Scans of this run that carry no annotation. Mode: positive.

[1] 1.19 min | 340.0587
mass_to_charge = { 103.039, 158.026, 168.063, 176.037, 186.021, 194.079, 199.052, 204.032, 240.966, 245.058 };
I = { 19, 77, 100, 47, 37, 51, 44, 8, 11, 14 };

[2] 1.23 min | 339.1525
mass_to_charge = { 158.026, 168.063, 176.037, 186.021, 194.079, 199.052, 204.032, 240.967, 245.058, 339.151 };
I = { 98, 100, 75, 56, 51, 71, 14, 50, 20, 96 };

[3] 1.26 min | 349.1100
mass_to_charge = { 73.029, 97.026, 141.016, 171.026, 172.097, 229.068, 245.062, 247.078, 320.829, 347.095 };
I = { 9, 16, 100, 19, 7, 39, 6, 9, 6, 6 };

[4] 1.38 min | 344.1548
mass_to_charge = { 59.050, 73.029, 87.045, 89.060, 103.039, 136.060 };
I = { 7, 100, 16, 4, 4, 12 };

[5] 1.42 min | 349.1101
mass_to_charge = { 60.003, 73.029, 97.026, 127.037, 141.016, 171.026, 229.068, 293.843, 320.829, 349.110 };
I = { 12, 20, 11, 9, 79, 100, 32, 8, 12, 15 };

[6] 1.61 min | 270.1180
mass_to_charge = { 73.029, 84.960, 103.039, 174.900, 192.910, 202.894, 220.905, 238.915, 248.900, 266.911 };
I = { 100, 15, 6, 10, 14, 6, 17, 6, 16, 7 };

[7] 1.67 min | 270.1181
mass_to_charge = { 73.029, 84.960, 174.900, 192.910, 202.894, 210.921, 220.905, 238.916, 248.900, 266.911 };
I = { 100, 17, 13, 17, 7, 6, 20, 9, 17, 8 };

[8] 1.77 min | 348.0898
mass_to_charge = { 73.029, 80.011, 98.022, 126.016, 141.016, 143.031, 178.084, 228.048, 293.843, 320.828 };
I = { 14, 15, 11, 8, 100, 67, 8, 20, 9, 12 };

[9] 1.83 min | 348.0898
mass_to_charge = { 73.029, 80.011, 98.022, 141.016, 143.031, 172.097, 178.084, 228.047, 293.843, 320.830 };
I = { 15, 14, 11, 100, 77, 10, 11, 20, 8, 16 };

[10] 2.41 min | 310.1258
mass_to_charge = { 73.029, 127.037, 206.079, 207.082, 286.086 };
I = { 5, 5, 100, 10, 20 };

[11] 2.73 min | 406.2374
mass_to_charge = { 73.029, 89.060, 105.070, 154.050, 210.113, 214.144, 361.199, 387.213, 404.213, 406.237 };
I = { 2, 1, 1, 1, 1, 1, 1, 1, 2, 100 };

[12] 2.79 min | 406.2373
mass_to_charge = { 59.924, 73.029, 89.060, 154.050, 170.118, 210.113, 214.143, 387.214, 404.214, 406.237 };
I = { 1, 2, 1, 1, 1, 1, 2, 1, 1, 100 };

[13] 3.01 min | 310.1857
mass_to_charge = { 69.071, 73.029, 74.032, 109.101, 155.106, 158.081, 173.117, 240.123, 286.086 };
I = { 6, 100, 4, 6, 17, 4, 16, 4, 14 };

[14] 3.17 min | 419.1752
mass_to_charge = { 158.060, 220.093, 223.094, 331.049, 349.059, 367.070, 368.072, 385.080, 402.188, 419.174 };
I = { 6, 3, 4, 4, 9, 19, 3, 7, 5, 100 };

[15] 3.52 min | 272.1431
mass_to_charge = { 73.029, 81.070, 84.960, 86.097, 174.900, 211.096, 219.174, 220.905, 248.901, 272.143 };
I = { 1, 1, 1, 1, 1, 1, 1, 1, 1, 100 };

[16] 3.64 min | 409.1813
mass_to_charge = { 73.029, 103.039, 196.133, 407.196 };
I = { 100, 13, 8, 8 };

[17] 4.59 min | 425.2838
mass_to_charge = { 206.154, 251.175, 252.178, 265.191, 266.194, 279.170 };
I = { 8, 100, 16, 51, 8, 9 };

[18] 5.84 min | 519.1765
mass_to_charge = { 105.034, 171.080, 184.073, 186.067, 214.086, 215.094, 216.101, 217.105, 484.139, 502.149 };
I = { 6, 37, 50, 5, 40, 100, 91, 10, 9, 6 };

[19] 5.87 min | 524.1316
mass_to_charge = { 139.112, 172.097, 193.122, 214.107, 228.123, 237.076, 238.083, 239.087, 309.037, 524.131 };
I = { 4, 3, 3, 5, 9, 6, 79, 10, 5, 100 };

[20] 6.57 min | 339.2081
mass_to_charge = { 227.083, 228.086, 283.145, 284.149 };
I = { 38, 4, 100, 16 };

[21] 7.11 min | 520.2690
mass_to_charge = { 105.070, 106.073, 119.049, 249.112 };
I = { 100, 8, 13, 14 };

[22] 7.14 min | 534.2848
mass_to_charge = { 105.001, 105.070, 106.074, 119.049, 249.112 };
I = { 7, 100, 8, 14, 12 };

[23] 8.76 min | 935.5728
mass_to_charge = { 163.112, 217.158, 219.174, 220.097, 220.177, 306.108, 334.175, 346.175, 519.200, 552.343 };
I = { 17, 9, 100, 5, 13, 7, 5, 5, 8, 7 };

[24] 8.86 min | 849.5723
mass_to_charge = { 163.111, 219.174, 220.177, 336.191, 337.194, 346.175, 364.186, 470.227, 498.295 };
I = { 24, 100, 16, 41, 6, 6, 22, 7, 5 };

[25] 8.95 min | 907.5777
mass_to_charge = { 163.112, 179.107, 217.158, 219.174, 220.177, 234.161, 260.164, 307.116, 346.176, 363.178 };
I = { 7, 7, 10, 100, 13, 4, 6, 12, 6, 9 };

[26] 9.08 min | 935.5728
mass_to_charge = { 163.112, 179.107, 217.159, 219.174, 220.178, 232.182, 234.161, 307.116, 346.176, 363.178 };
I = { 7, 7, 8, 100, 13, 4, 6, 19, 5, 12 };

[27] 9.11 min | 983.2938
mass_to_charge = { 73.047, 91.058, 167.055, 225.043, 285.009, 299.061, 355.069, 356.070, 359.028, 360.028 };
I = { 78, 56, 25, 17, 74, 62, 100, 28, 84, 23 };

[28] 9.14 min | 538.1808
mass_to_charge = { 73.047, 91.058, 223.063, 225.042, 282.279, 285.009, 299.061, 300.062, 355.070, 356.070 };
I = { 60, 34, 95, 40, 41, 50, 100, 24, 78, 20 };

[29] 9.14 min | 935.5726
mass_to_charge = { 163.112, 179.106, 217.158, 219.174, 220.178, 234.161, 307.116, 363.178, 653.474, 933.715 };
I = { 8, 8, 9, 100, 14, 6, 18, 12, 7, 7 };

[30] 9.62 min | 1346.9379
mass_to_charge = { 495.265, 496.269, 497.272, 551.328, 552.331, 553.334, 608.394, 609.397, 685.434, 686.438 };
I = { 11, 14, 6, 12, 18, 10, 11, 7, 100, 27 };

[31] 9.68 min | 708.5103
mass_to_charge = { 439.203, 440.206, 495.266, 496.269, 497.271, 551.328, 552.332, 553.335, 607.391, 608.394 };
I = { 11, 4, 100, 35, 5, 75, 34, 5, 23, 9 };

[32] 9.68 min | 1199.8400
mass_to_charge = { 537.394, 538.398, 539.396, 685.435, 686.438 };
I = { 100, 28, 5, 39, 15 };

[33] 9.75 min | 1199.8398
mass_to_charge = { 537.394, 538.398, 539.396, 685.435, 686.438 };
I = { 100, 26, 4, 38, 14 };

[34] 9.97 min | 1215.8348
mass_to_charge = { 263.198, 313.180, 314.184, 553.389, 554.393, 685.435 };
I = { 5, 100, 12, 31, 9, 6 };

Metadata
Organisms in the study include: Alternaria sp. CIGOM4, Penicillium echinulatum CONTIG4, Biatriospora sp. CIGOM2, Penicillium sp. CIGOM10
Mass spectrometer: Q Exactive Plus
Study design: Fungal strains from deep-sea sediments of the Gulf of Mexico were grown on rice medium under different temperature and light conditions (OSMAC) to explore chemical diversity and antimicrobial potential. Extracts were profiled by LC-MS/MS and molecular networking.
Material: fungal solid rice culture extract
Extract: methanol-chloroform 1:1, defatted with hexane
Dataset: SELECTED DEEP SEA SEDIMENT FUNGI CIGOM 20211012
